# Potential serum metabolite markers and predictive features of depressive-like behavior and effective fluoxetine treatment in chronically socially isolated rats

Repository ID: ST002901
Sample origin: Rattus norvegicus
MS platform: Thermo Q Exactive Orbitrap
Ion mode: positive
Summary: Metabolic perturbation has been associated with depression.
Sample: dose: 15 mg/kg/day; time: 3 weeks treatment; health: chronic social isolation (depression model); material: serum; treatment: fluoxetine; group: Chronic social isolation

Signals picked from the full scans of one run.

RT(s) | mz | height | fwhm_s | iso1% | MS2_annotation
6 | 83.060 | 4.6e7 | 13 | - |
17 | 83.060 | 5.6e7 | 11 | - |
28 | 83.060 | 4.5e7 | 14 | - |
53 | 429.372 | 1.6e7 | 10 | 35 | C29H49O2+
53 | 680.478 | 3.1e6 | 13 | - | C42H67NO4P+
53 | 367.335 | 2.0e6 | 10 | 28 |
53 | 447.382 | 1.7e6 | 10 | 32 |
56 | 83.060 | 6.9e7 | 31 | 0 |
56 | 338.341 | 4.5e7 | 10 | - |
56 | 369.351 | 1.2e7 | 10 | 28 | C27H45+
56 | 228.195 | 1.1e7 | 13 | 12 |
56 | 118.065 | 3.0e6 | 13 | - |
56 | 303.231 | 1.6e6 | 13 | - |
59 | 81.045 | 5.6e6 | 27 | - |
59 | 238.099 | 2.3e6 | 13 | 12 |
59 | 526.430 | 1.7e6 | 17 | - |
59 | 512.414 | 1.7e6 | 20 | - |
62 | 84.064 | 5.3e6 | 31 | 1 |
62 | 195.122 | 3.6e6 | 10 | - |
66 | 210.148 | 1.7e6 | 14 | - | C12H20NO2+
69 | 254.094 | 1.2e7 | 10 | 14 |
69 | 100.075 | 6.4e6 | 21 | - |
77 | 272.060 | 3.8e6 | 10 | - |
77 | 274.057 | 2.4e6 | 10 | - |
80 | 146.060 | 1.7e6 | 14 | 10 |
83 | 240.078 | 8.9e6 | 14 | 13 | C12H15ClNO2+
83 | 210.112 | 3.2e6 | 17 | - | C11H16NO3+
83 | 268.154 | 1.5e6 | 21 | - | C14H22NO4+
87 | 83.060 | 4.6e7 | 17 | - |
90 | 239.148 | 2.5e6 | 13 | - |
90 | 226.143 | 2.2e6 | 13 | - | C12H20NO3+
90 | 144.982 | 1.8e6 | 50 | - |
93 | 123.055 | 8.6e7 | 10 | 6 | Nicotinamide, C6H6N2O [M+H]+
93 | 100.075 | 6.3e7 | 20 | 6 | C5H10NO+
93 | 180.065 | 7.3e6 | 13 | - | Hippuric acid, C9H9NO3 [M+H]+
93 | 118.065 | 7.1e6 | 13 | - |
93 | 130.065 | 2.4e6 | 13 | - |
96 | 111.055 | 2.9e6 | 13 | - | C5H7N2O+
96 | 206.138 | 2.6e6 | 10 | - | Dexpanthenol, C9H19NO4 [M+H]+
96 | 146.060 | 2.3e6 | 13 | - | C9H8NO+
96 | 219.112 | 2.2e6 | 10 | - |
96 | 388.253 | 1.6e6 | 10 | - | C16H38NO9+
96 | 162.055 | 1.5e6 | 13 | - |
103 | 83.060 | 6.0e7 | 13 | 7 |
106 | 220.117 | 3.8e7 | 10 | 9 | pantothenic acid, C9H17NO5 [M+H]+
106 | 386.135 | 1.8e7 | 10 | 19 |
106 | 116.070 | 6.9e6 | 10 | 5 | C5H10NO2+
106 | 139.050 | 2.4e6 | 13 | - |
109 | 153.066 | 1.6e8 | 13 | - |
109 | 177.065 | 8.2e7 | 13 | 9 |
109 | 83.060 | 8.0e7 | 26 | 5 |
109 | 154.049 | 3.3e7 | 13 | 7 | C7H8NO3+
109 | 136.039 | 1.1e7 | 13 | 6 | C7H6NO2+
109 | 81.045 | 5.6e6 | 20 | - |
109 | 108.044 | 4.4e6 | 13 | - | C6H6NO+
113 | 168.038 | 5.4e6 | 16 | - |
113 | 95.060 | 2.4e6 | 77 | - | C5H7N2+
113 | 476.305 | 1.8e6 | 13 | 22 |
116 | 130.065 | 1.7e6 | 13 | - |
122 | 649.474 | 1.5e7 | 13 | 44 |
122 | 185.128 | 4.0e6 | 13 | 9 | C9H17N2O2+
126 | 224.083 | 3.0e8 | 33 | 13 | C12H15ClNO+
126 | 179.062 | 1.9e7 | 23 | 12 | C11H12Cl+
126 | 163.031 | 2.4e6 | 29 | 11 | C10H8Cl+
129 | 207.057 | 7.7e7 | 29 | 12 | C12H12ClO+
129 | 166.041 | 3.2e7 | 29 | 9 | C9H9ClN+
129 | 125.015 | 2.8e7 | 29 | 7 | C7H6Cl+
129 | 206.073 | 4.2e6 | 29 | 12 |
129 | 151.061 | 2.3e6 | 10 | 7 |
129 | 189.046 | 2.2e6 | 29 | 11 | C12H10Cl+
129 | 374.137 | 1.8e6 | 10 | - |
129 | 224.095 | 1.8e6 | 29 | 8 |
129 | 165.010 | 1.8e6 | 29 | 8 |
135 | 83.060 | 8.3e7 | 26 | - |
135 | 95.060 | 2.5e6 | 20 | - |
139 | 100.075 | 2.7e6 | 63 | - |
145 | 254.094 | 1.0e7 | 23 | 14 | C13H17ClNO2+
145 | 267.115 | 1.8e6 | 17 | 12 |
149 | 116.070 | 2.1e6 | 17 | 6 | C5H10NO2+
159 | 251.121 | 2.5e6 | 14 | 14 | C13H19N2OS+
162 | 150.058 | 1.3e7 | 13 | 6 | C5H12NO2S+
162 | 649.475 | 6.3e6 | 13 | 44 |
162 | 86.060 | 5.4e6 | 13 | 5 |
166 | 170.081 | 4.5e6 | 13 | 8 | C8H12NO3+
169 | 81.045 | 6.4e6 | 49 | - |
169 | 139.050 | 3.9e6 | 10 | - |
169 | 95.060 | 2.8e6 | 55 | - |
169 | 184.060 | 2.0e6 | 16 | 10 |
172 | 83.060 | 8.8e7 | 42 | 5 |
179 | 162.058 | 6.8e7 | 13 | 7 | C6H12NO2S+
182 | 166.065 | 1.1e7 | 13 | - |
188 | 238.099 | 1.9e9 | 23 | 14 | Ketamine, C13H16ClNO [M+H]+
188 | 207.057 | 7.2e7 | 23 | 13 | C12H12ClO+
188 | 125.015 | 7.0e7 | 23 | 7 | C7H6Cl+
188 | 166.042 | 5.7e7 | 23 | 9 | C9H9ClN+
188 | 179.062 | 3.0e7 | 23 | 11 | C11H12Cl+
188 | 220.088 | 2.7e7 | 23 | 16 | C13H15ClN+
188 | 163.031 | 6.0e6 | 19 | 12 | C10H8Cl+
188 | 152.026 | 4.5e6 | 23 | 12 |
188 | 189.046 | 4.1e6 | 23 | 15 | C12H10Cl+
188 | 128.062 | 3.3e6 | 23 | - |
188 | 165.046 | 3.1e6 | 23 | - |
188 | 241.093 | 2.8e6 | 19 | - |
188 | 151.031 | 2.5e6 | 19 | 8 | C9H8Cl+
188 | 60.023 | 1.8e6 | 19 | - |
188 | 129.070 | 1.6e6 | 19 | 18 |
191 | 238.089 | 1.4e7 | 19 | 13 |
191 | 239.097 | 9.5e6 | 19 | - |
191 | 721.210 | 4.9e6 | 13 | 33 |
191 | 238.083 | 4.9e6 | 23 | - |
191 | 304.299 | 4.3e6 | 10 | - | C21H38N [M]+
191 | 165.010 | 4.2e6 | 23 | 10 |
191 | 239.089 | 2.2e6 | 19 | - |
191 | 238.076 | 2.2e6 | 19 | - |
191 | 115.054 | 1.7e6 | 16 | 16 | C9H7+
191 | 240.079 | 1.5e6 | 26 | - |
198 | 264.053 | 2.3e6 | 16 | - |
201 | 83.060 | 9.5e7 | 10 | 5 |
201 | 81.045 | 6.6e6 | 16 | - |
201 | 162.058 | 3.9e6 | 13 | - | C6H12NO2S+
201 | 61.039 | 3.0e6 | 13 | - |
208 | 298.346 | 6.0e6 | 10 | - | C20H44N+
208 | 61.042 | 3.4e6 | 10 | - |
211 | 61.040 | 5.6e8 | 10 | 1 |
211 | 62.037 | 5.1e6 | 13 | - |
214 | 224.083 | 1.3e8 | 13 | 13 |
214 | 102.066 | 7.7e7 | 13 | - |
214 | 61.041 | 4.1e6 | 13 | - |
214 | 206.073 | 1.5e6 | 13 | 15 |
220 | 61.040 | 5.9e7 | 13 | 12 |
220 | 286.310 | 7.4e6 | 10 | - |
224 | 81.045 | 5.4e6 | 33 | - |
227 | 258.278 | 1.2e8 | 13 | 17 |
233 | 230.247 | 2.2e7 | 13 | 15 |
233 | 228.268 | 4.7e6 | 13 | - | C15H34N+
233 | 477.190 | 3.7e6 | 13 | 31 |
233 | 221.128 | 2.5e6 | 13 | - |
233 | 450.350 | 1.6e6 | 10 | - |
237 | 221.111 | 2.3e9 | 16 | 12 | C12H16N2S [M+H]+
237 | 504.209 | 2.5e7 | 13 | 27 |
237 | 222.109 | 1.2e7 | 16 | - |
237 | 441.213 | 5.3e6 | 10 | 24 | C12H16N2S [2M+H]+
237 | 100.076 | 3.5e6 | 45 | - |
237 | 164.053 | 3.2e6 | 16 | - |
237 | 147.091 | 1.6e6 | 13 | - |
240 | 200.237 | 3.8e6 | 10 | - | C13H30N+
240 | 133.061 | 2.6e6 | 13 | - |
240 | 130.159 | 2.2e6 | 16 | - |
243 | 83.060 | 7.9e7 | 29 | 4 |
246 | 238.099 | 1.6e9 | 16 | 14 | Ketamine, C13H16ClNO [M+H]+
246 | 207.057 | 5.6e7 | 13 | 12 |
246 | 125.015 | 5.6e7 | 13 | 8 | C7H6Cl+
246 | 166.042 | 4.6e7 | 13 | 10 |
246 | 179.062 | 2.4e7 | 13 | 11 | C11H12Cl+
246 | 220.088 | 2.2e7 | 13 | - |
246 | 222.086 | 6.3e6 | 13 | 14 |
246 | 163.031 | 4.4e6 | 16 | 10 | C10H8Cl+
246 | 152.026 | 4.1e6 | 13 | 13 |
246 | 189.046 | 3.3e6 | 13 | 16 | C12H10Cl+
246 | 165.010 | 3.2e6 | 13 | - |
246 | 237.105 | 2.7e6 | 16 | - |
246 | 165.046 | 2.5e6 | 13 | 22 |
246 | 128.062 | 2.2e6 | 13 | 11 |
246 | 151.031 | 1.8e6 | 13 | - | C9H8Cl+
250 | 239.097 | 8.3e6 | 16 | - |
250 | 238.089 | 7.9e6 | 16 | 12 |
250 | 241.093 | 3.1e6 | 13 | - |
253 | 83.060 | 8.0e7 | 19 | - |
256 | 95.060 | 2.5e6 | 36 | - | C5H7N2+
256 | 517.330 | 1.7e6 | 19 | 26 |
259 | 302.305 | 9.3e6 | 13 | 17 |
259 | 346.331 | 3.2e6 | 16 | 23 | C20H44NO3+
259 | 100.076 | 3.2e6 | 36 | - |
263 | 253.100 | 2.8e7 | 17 | 13 | C12H17N2O2S+
266 | 318.300 | 1.6e7 | 13 | 20 |
266 | 61.040 | 7.2e6 | 20 | - |
266 | 362.325 | 2.7e6 | 13 | 24 |
269 | 274.273 | 3.5e7 | 13 | 17 | C16H36NO2+
269 | 84.064 | 3.8e6 | 63 | - |
273 | 81.045 | 6.1e6 | 36 | - | C4H5N2+
273 | 95.060 | 2.5e6 | 40 | - | C5H7N2+
273 | 144.982 | 1.6e6 | 17 | - |
276 | 290.268 | 2.6e6 | 13 | 17 |
279 | 134.060 | 9.8e6 | 20 | 9 |
279 | 246.242 | 5.8e6 | 13 | 15 | C14H32NO2+
283 | 237.105 | 1.9e7 | 17 | 10 |
286 | 144.982 | 1.5e6 | 33 | 5 |
289 | 139.050 | 1.3e7 | 17 | 3 | Urocanic acid, C6H6N2O2 [M+H]+
293 | 240.114 | 4.1e6 | 20 | 15 |
293 | 262.237 | 1.9e6 | 16 | 14 | C14H32NO3+
296 | 136.062 | 1.9e6 | 17 | 5 |
299 | 218.211 | 3.5e6 | 17 | 12 |
299 | 334.237 | 3.1e6 | 17 | 19 | C20H32NO3+
299 | 144.138 | 1.7e6 | 10 | 9 |
306 | 83.060 | 5.5e7 | 27 | - |
306 | 296.125 | 1.5e7 | 17 | 17 |
316 | 189.087 | 2.2e6 | 17 | 8 |
316 | 229.118 | 1.5e6 | 17 | 12 | C10H17N2O4+
319 | 81.045 | 4.4e6 | 13 | - |
339 | 83.060 | 6.4e7 | 14 | - |
